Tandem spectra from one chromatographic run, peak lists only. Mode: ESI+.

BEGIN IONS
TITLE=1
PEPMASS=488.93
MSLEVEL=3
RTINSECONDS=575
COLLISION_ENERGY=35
156.9264 4
158.1487 5
231.1413 100
232.1754 18
237.0859 5
254.4096 4
445.2649 4
450.6619 5
459.6174 18
464.0087 6
480.1063 56
480.7536 18
END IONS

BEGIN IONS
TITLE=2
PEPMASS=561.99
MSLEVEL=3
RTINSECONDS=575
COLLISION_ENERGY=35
249.2513 11
258.0793 4
284.1228 19
284.9511 5
344.4807 12
364.3491 100
412.5526 6
432.3616 9
440.1241 21
458.3603 7
476.3885 9
480.1771 12
485.1446 18
489.0745 36
498.0211 22
498.9285 6
501.5303 4
502.6229 51
525.5434 13
527.9402 13
536.3481 5
537.1954 12
543.8845 15
553.3607 99
END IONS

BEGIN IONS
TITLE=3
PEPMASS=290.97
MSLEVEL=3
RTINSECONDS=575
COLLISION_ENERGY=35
129.9352 7
146.9564 16
216.2188 20
230.2626 7
249.2464 37
269.6155 11
270.2457 19
276.0233 31
279.2141 100
280.0970 8
284.2250 7
285.2166 34
END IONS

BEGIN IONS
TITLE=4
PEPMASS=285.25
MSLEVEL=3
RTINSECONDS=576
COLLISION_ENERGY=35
216.0033 4
249.2027 14
250.2115 4
264.7521 6
270.1304 32
275.8540 6
279.2747 100
END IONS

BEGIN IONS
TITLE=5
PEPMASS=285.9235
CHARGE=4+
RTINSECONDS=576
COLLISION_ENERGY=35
147.0431 7
229.9214 6
231.2529 6
234.5886 19
247.9730 5
251.3380 45
254.1261 36
260.2892 12
270.3694 16
274.9362 16
277.3244 100
290.9645 9
303.4164 5
311.9101 60
326.4325 59
332.4207 26
338.4549 46
339.1214 8
375.3761 4
380.4307 19
382.3130 10
412.3858 6
429.4005 7
458.3449 6
519.4321 5
END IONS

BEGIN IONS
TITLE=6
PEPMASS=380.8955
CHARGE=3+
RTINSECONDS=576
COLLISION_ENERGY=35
146.9679 8
226.0832 4
231.2280 5
251.3457 19
254.1635 4
284.2703 7
303.2039 12
311.8320 100
338.3321 8
364.3300 5
365.3943 7
369.5175 35
371.5116 16
412.3074 5
429.3344 9
430.1710 8
489.1072 75
490.0516 18
497.9511 14
498.7787 9
501.2645 7
502.6313 4
507.0921 26
508.1368 4
519.3990 57
520.5382 17
541.6422 7
622.4734 22
END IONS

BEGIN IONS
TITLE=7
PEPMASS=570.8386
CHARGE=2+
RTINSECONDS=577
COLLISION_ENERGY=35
231.2431 4
249.0448 4
284.1929 13
364.2655 10
365.2272 4
382.3884 8
480.3379 5
489.1004 84
497.9169 14
498.5492 5
507.1402 4
519.4543 14
520.4141 9
541.8470 5
553.4669 6
562.1567 100
563.1035 8
622.3378 12
729.6904 14
746.6258 5
759.6452 13
840.6998 5
857.6964 72
858.7426 18
887.6863 6
984.6588 4
994.7234 8
END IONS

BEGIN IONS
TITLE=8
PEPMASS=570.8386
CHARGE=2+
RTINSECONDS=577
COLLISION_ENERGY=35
254.2186 6
284.1497 12
364.4272 5
382.2592 5
489.1054 81
489.9688 8
498.1459 27
507.0942 10
519.4424 14
520.4449 4
553.3765 4
554.1343 6
562.2518 100
563.0084 26
622.4434 14
729.6436 10
730.6348 4
759.4395 10
760.5853 4
840.6819 5
857.6475 50
858.6104 21
859.7036 6
887.5692 13
994.6002 4
END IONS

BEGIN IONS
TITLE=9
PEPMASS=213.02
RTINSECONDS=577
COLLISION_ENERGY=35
81.0457 5
87.9222 11
96.0668 6
107.0176 6
123.0211 9
125.1217 6
126.9410 22
131.1386 12
137.1435 5
157.2071 5
167.9842 16
169.1790 7
171.7983 34
185.0666 49
188.8324 8
191.2467 12
194.9165 89
199.0314 17
200.7735 100
204.0772 55
205.0028 68
207.1680 33
208.0386 4
END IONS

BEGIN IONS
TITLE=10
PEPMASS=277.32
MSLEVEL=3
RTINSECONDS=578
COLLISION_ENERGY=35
234.5150 4
251.3094 18
266.2578 5
268.4317 6
270.3466 100
END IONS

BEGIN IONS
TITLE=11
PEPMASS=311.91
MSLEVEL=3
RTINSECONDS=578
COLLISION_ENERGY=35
130.0707 8
146.9176 22
182.9153 14
210.9925 15
224.7842 6
238.8253 5
266.1649 6
267.3052 6
280.0590 7
284.1924 15
285.0269 6
289.2869 11
294.1553 17
294.7960 8
303.2272 100
303.8766 11
END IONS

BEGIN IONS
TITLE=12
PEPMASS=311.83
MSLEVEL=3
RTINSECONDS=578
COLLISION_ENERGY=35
130.0011 22
146.9091 35
183.1971 36
211.0931 21
239.0227 15
247.7770 8
266.0713 4
280.5477 6
284.0936 32
294.4107 38
303.1808 100
303.8380 31
END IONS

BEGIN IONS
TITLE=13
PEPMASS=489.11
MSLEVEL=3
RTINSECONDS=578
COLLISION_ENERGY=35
231.1847 100
232.1042 5
420.9268 4
459.3015 11
460.0304 6
479.9438 37
480.6178 42
481.4539 4
END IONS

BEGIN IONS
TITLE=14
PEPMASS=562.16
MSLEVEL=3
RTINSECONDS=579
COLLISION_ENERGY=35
248.2706 5
284.1540 13
285.4232 4
347.3314 14
364.3240 100
412.3965 11
420.4905 8
456.9572 12
480.0754 35
480.8607 12
484.5055 7
489.0656 47
490.1490 10
497.9728 14
498.7195 6
501.3771 20
525.5816 6
528.2518 5
544.7898 24
548.6175 10
552.1770 13
553.2090 65
553.8911 30
END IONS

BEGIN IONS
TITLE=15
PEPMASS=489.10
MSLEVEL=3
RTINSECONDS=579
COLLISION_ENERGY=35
231.1791 74
364.3119 32
421.4453 9
450.7251 17
458.1945 4
459.2253 21
480.2400 100
END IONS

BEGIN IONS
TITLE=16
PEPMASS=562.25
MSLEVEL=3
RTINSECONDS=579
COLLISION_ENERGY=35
249.2255 7
284.1953 11
364.3729 100
365.4187 22
436.3681 18
467.2495 6
471.6570 8
480.0005 40
480.7061 11
488.8810 37
489.4968 17
493.6271 12
498.3084 41
501.6405 14
502.4438 11
503.7844 4
519.4553 13
525.4666 15
535.8575 9
544.3256 6
545.2667 11
553.6464 53
554.5601 7
END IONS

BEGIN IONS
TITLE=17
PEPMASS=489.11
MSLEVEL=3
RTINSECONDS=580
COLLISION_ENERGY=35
231.2019 100
231.8907 11
442.2195 6
450.6722 8
458.2734 8
459.9648 11
480.1725 59
481.1317 24
END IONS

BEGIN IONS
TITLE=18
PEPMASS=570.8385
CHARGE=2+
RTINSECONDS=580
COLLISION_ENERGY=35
249.1933 7
254.2238 5
284.2407 13
364.3633 9
480.5112 4
489.0913 100
498.0476 21
498.8372 6
501.4788 6
506.9091 5
519.3757 14
553.0870 8
554.0857 7
562.2022 88
563.0735 5
622.5259 14
623.5562 6
729.6109 14
730.6627 9
741.5173 9
746.7363 4
759.4995 9
839.7183 5
840.6611 4
857.7228 66
858.7893 22
887.6570 11
994.6326 4
END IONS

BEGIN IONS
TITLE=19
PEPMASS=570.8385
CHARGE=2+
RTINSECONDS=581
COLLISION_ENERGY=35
249.1940 5
254.1956 7
266.1078 4
284.2804 13
364.3348 7
382.3741 5
434.1012 5
480.3575 8
489.0977 100
490.0782 11
498.1288 28
506.9818 6
519.4213 14
553.9528 9
561.9702 50
562.6522 81
622.4736 13
729.5898 10
730.5945 6
741.7268 5
759.4717 9
840.6638 5
857.6640 54
858.6844 28
859.6990 6
887.5813 14
994.6487 4
END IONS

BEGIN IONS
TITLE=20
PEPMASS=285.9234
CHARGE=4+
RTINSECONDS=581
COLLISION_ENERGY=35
129.9893 4
146.9808 7
229.4759 6
231.1324 6
234.7226 32
247.8911 4
251.3732 46
254.0102 45
260.3475 12
270.3939 10
274.7273 14
277.4336 100
291.0235 11
294.3614 5
296.6697 4
303.1388 7
311.8578 60
326.4472 64
332.3792 25
338.5577 59
369.4456 4
380.3846 13
382.3111 13
383.4314 5
412.3211 6
429.5600 11
458.4048 6
519.4461 5
END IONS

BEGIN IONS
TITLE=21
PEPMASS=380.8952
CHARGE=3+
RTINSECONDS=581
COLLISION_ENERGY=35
147.0235 4
231.2047 7
251.3819 28
284.2718 5
303.3160 6
311.8338 100
312.8281 5
364.2968 7
365.5097 13
369.3338 25
370.0971 7
371.5521 10
375.4353 18
412.3201 6
429.4122 8
430.0135 7
458.3766 4
488.9196 51
489.5827 34
498.0993 19
499.0195 4
501.4731 7
507.1003 21
519.4401 50
520.4402 16
541.6266 5
622.5051 20
623.4790 6
END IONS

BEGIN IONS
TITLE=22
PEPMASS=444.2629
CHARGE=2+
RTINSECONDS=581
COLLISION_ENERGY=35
231.1997 13
266.1080 7
371.2713 7
380.4289 100
435.7567 8
622.4368 35
623.5678 10
741.5727 5
759.4624 9
END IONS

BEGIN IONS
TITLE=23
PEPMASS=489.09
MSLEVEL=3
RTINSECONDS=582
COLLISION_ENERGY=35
231.1169 100
232.0530 6
344.3853 6
458.5206 7
459.3045 10
480.1663 36
481.0342 22
END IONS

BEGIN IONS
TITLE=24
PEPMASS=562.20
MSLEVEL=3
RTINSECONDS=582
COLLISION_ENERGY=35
231.0353 12
284.0108 13
285.1936 5
302.5508 4
330.2264 5
356.5032 5
363.5122 5
364.4153 100
365.3061 14
407.5071 4
457.7206 7
480.0146 54
485.0562 28
489.1107 68
490.0925 5
498.2216 27
499.1677 8
501.6135 4
505.0244 5
518.9945 9
520.4549 6
525.3969 19
533.0397 11
544.7260 20
553.3339 80
554.1683 16
END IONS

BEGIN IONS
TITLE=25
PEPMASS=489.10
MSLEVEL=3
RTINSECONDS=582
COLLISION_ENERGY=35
231.1362 100
232.0750 5
348.6422 5
364.4281 4
455.5821 8
458.3370 5
459.6068 9
480.1546 84
480.8842 19
481.7172 12
END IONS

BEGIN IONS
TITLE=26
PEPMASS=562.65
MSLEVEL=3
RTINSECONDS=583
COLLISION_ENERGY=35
249.3595 4
330.2959 6
364.3615 100
420.4670 4
434.0598 5
457.3434 5
480.1282 19
484.1779 6
484.9726 10
489.0661 62
489.8411 8
493.8074 4
498.1865 12
499.6227 4
501.8148 9
519.7172 5
525.5618 6
544.8723 14
545.5637 6
546.7230 5
553.7448 58
554.6209 5
END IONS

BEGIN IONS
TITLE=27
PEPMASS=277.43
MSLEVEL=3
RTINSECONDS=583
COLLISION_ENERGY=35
251.4342 8
266.0767 15
268.4842 6
270.3592 100
END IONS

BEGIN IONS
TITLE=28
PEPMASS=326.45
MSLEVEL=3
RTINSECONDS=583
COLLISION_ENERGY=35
221.8625 10
229.8220 100
231.2237 14
238.6959 7
251.1917 31
251.9496 4
254.3835 7
260.2516 26
271.1914 12
298.3258 72
299.0984 5
308.8685 8
320.3935 9
END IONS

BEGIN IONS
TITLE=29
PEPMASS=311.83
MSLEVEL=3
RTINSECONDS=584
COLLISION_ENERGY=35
128.9627 13
130.0648 15
147.0280 68
183.1565 37
211.0728 33
229.7101 11
231.1081 20
248.3444 7
249.1676 10
266.1367 25
280.0919 7
284.2612 48
289.3802 8
294.2620 66
303.1329 100
303.8684 49
END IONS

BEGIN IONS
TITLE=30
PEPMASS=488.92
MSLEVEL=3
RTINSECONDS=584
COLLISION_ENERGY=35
231.0704 100
232.0711 17
411.0913 5
480.2537 47
480.9706 23
END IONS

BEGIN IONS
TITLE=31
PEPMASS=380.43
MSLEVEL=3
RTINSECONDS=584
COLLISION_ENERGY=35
235.1833 4
284.1397 14
311.7944 47
371.4692 100
END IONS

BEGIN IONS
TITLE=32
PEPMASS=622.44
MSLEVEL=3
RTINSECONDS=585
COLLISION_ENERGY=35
231.1295 16
248.2525 4
266.2647 9
284.1836 39
339.4148 16
412.4240 28
458.4432 100
476.4050 15
535.4158 5
586.5652 5
600.3055 6
604.4211 27
605.4199 16
END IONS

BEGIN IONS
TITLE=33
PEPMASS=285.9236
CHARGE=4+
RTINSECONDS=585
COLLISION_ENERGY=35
146.9415 9
229.7902 7
231.2045 6
234.6948 22
238.4872 4
251.2897 49
253.5532 6
254.1740 32
260.2356 10
270.3143 21
274.8637 13
277.3325 100
290.9078 7
298.2225 6
303.2229 5
311.8836 56
326.3997 52
327.0804 5
332.3363 31
338.3705 56
369.4098 5
371.6688 5
375.3324 6
380.4392 15
382.5087 15
412.4558 8
429.5548 8
458.3721 6
END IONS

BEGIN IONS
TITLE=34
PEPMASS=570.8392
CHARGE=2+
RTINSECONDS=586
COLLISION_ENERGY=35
284.2158 14
364.3837 6
382.4214 6
412.3591 5
429.5974 5
489.1534 84
490.0593 12
498.1585 25
507.2063 8
519.4894 12
553.3630 7
554.0873 7
562.2448 100
563.1087 21
622.4811 11
729.5180 14
746.6070 4
759.5162 8
857.6329 54
858.7042 27
859.7567 4
887.6365 10
888.6201 5
994.7339 5
END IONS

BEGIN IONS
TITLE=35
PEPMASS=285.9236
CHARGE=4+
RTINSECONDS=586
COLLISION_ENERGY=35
130.0836 5
146.9494 8
229.7245 6
231.1837 6
234.5868 21
247.9163 4
251.1841 33
251.9420 11
254.0570 43
260.2982 12
270.4656 14
274.7747 12
277.3465 100
291.0019 6
311.8885 51
326.4551 52
332.4049 16
333.1815 4
338.3950 52
365.5872 6
371.5022 6
375.3090 4
380.4502 19
382.3218 14
412.4055 6
429.6170 5
458.4491 4
519.5266 7
END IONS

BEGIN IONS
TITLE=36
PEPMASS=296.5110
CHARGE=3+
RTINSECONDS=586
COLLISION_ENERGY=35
279.2303 7
285.2659 29
290.9822 100
311.8789 17
353.9954 11
362.8086 9
371.5927 8
372.4925 6
380.5156 20
END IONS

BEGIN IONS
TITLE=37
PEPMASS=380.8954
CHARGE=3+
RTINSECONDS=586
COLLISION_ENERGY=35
146.9781 6
231.2129 6
251.2855 19
284.1724 6
303.2816 4
311.8586 100
312.8578 4
338.4820 6
364.3476 5
365.5003 11
369.5283 22
371.4998 10
375.3261 13
429.5930 12
488.9480 51
489.6079 29
498.1594 16
501.3482 6
507.1262 18
519.4296 48
520.5133 16
541.5978 7
622.4981 16
623.5232 5
END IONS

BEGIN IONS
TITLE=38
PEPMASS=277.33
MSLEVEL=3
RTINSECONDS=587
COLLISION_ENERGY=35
234.7081 6
251.1846 8
251.8119 10
270.3373 100
END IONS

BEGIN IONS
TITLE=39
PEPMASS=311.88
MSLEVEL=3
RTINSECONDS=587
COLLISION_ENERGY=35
96.5372 4
101.1319 16
129.0465 20
130.0659 8
146.9494 32
183.1092 62
210.9967 61
249.5645 9
252.2642 6
263.4720 13
265.9423 9
268.4567 11
284.2509 95
294.1149 41
303.3155 100
304.7065 12
END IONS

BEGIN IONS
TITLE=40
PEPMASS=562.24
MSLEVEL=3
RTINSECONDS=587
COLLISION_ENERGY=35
231.1956 4
254.3924 7
305.2102 5
347.4866 15
361.3861 6
364.2695 100
365.4512 45
371.8225 7
412.2877 6
420.6876 7
442.0961 8
480.1641 41
484.4963 7
489.0895 62
497.8186 12
498.9578 15
501.4052 23
503.2617 5
519.4830 6
525.5430 9
544.6260 34
553.3997 53
END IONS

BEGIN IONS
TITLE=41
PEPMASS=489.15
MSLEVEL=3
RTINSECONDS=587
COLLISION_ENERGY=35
157.2770 5
231.0666 100
231.8353 13
382.4132 7
458.4985 7
459.3352 15
459.9805 15
480.2011 58
481.1469 20
END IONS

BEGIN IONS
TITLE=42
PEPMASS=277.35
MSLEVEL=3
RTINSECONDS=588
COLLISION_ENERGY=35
234.6493 4
251.2826 14
260.4749 5
270.3967 100
END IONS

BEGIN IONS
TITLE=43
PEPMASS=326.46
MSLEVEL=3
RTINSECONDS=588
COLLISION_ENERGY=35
174.3339 4
229.7512 100
231.1879 37
232.4387 4
251.3484 100
254.2092 9
260.1644 8
271.1603 18
298.3866 69
320.3449 12
END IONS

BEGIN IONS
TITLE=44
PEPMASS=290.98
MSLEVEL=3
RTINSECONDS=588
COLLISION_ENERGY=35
100.9964 7
110.0288 5
130.0475 10
147.0641 22
216.1034 29
229.9514 6
249.2299 41
266.2879 4
270.0943 22
275.8818 20
279.2809 100
284.1565 13
285.0836 44
END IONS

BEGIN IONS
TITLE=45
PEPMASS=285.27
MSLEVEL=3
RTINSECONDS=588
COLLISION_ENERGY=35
215.9482 12
216.8338 5
231.0911 6
241.8601 12
249.0801 12
270.1102 100
270.7661 7
275.8606 9
279.3580 84
END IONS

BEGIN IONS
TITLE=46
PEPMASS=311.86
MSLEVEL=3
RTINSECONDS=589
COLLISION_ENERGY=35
130.0157 15
147.0133 35
154.9280 4
183.1276 40
211.1552 52
229.6867 4
231.2988 4
266.2654 13
267.2700 7
280.2968 25
284.2202 53
294.4921 49
303.4125 100
END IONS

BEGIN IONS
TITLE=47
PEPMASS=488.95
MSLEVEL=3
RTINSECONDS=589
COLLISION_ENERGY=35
231.2516 100
232.1929 16
459.5645 23
480.2621 52
481.1496 19
END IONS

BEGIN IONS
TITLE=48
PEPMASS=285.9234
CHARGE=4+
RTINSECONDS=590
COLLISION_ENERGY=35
130.0026 7
147.0530 9
229.7146 9
231.1661 8
234.7295 28
251.3447 69
254.1634 60
260.1406 11
270.3712 22
274.9604 19
277.3840 100
291.0273 12
296.7535 11
298.3028 7
303.1584 10
311.8440 68
326.3857 53
332.4535 31
338.4370 66
369.4347 9
371.5999 7
375.5859 6
380.4420 17
382.2984 20
412.3735 9
429.3985 10
458.4118 9
519.4653 7
END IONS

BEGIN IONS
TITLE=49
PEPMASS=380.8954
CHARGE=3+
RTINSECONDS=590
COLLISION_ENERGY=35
147.0019 7
231.2397 9
251.3278 28
260.2929 5
284.1364 6
311.7589 100
312.4228 24
326.5302 6
338.4364 4
360.1917 10
364.2600 6
365.5578 13
369.5064 33
371.4325 14
412.2928 5
429.4932 21
476.4124 4
480.5744 4
489.1009 84
498.1310 22
501.4250 7
506.9578 21
507.6155 9
519.4363 65
520.4426 15
541.6104 11
622.3979 28
623.5439 7
END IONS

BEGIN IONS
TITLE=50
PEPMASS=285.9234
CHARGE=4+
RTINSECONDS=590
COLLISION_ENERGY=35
130.0370 6
147.0800 9
229.6841 5
231.2228 7
234.6022 28
248.0710 5
251.3615 50
254.0685 42
255.2105 5
260.2195 9
270.2260 15
274.9166 11
277.4025 100
290.9656 6
296.8282 5
303.2376 7
311.8467 58
326.4799 67
332.3911 23
338.4491 56
365.4092 7
375.3199 5
380.4045 14
382.3592 16
412.4020 5
429.3457 5
430.0734 5
519.4981 6
END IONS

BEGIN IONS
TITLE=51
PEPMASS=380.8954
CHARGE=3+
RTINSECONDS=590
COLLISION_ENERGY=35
147.0233 5
231.1293 5
251.3239 19
254.1839 5
284.2560 5
303.3624 8
311.8767 100
360.1414 5
364.2645 7
365.4390 12
369.4323 30
371.9822 4
375.3211 11
412.3732 5
429.5151 17
489.0783 66
489.9923 9
498.1597 21
501.4314 5
507.1717 20
519.4071 53
520.4083 13
541.7017 7
622.4979 16
623.4776 6
END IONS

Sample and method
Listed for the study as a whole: food metagenome, blank sample
Instrument: LTQ-FT (Thermo Fisher Scientific)
This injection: food: Cheeses (processed); organism: food metagenome
Data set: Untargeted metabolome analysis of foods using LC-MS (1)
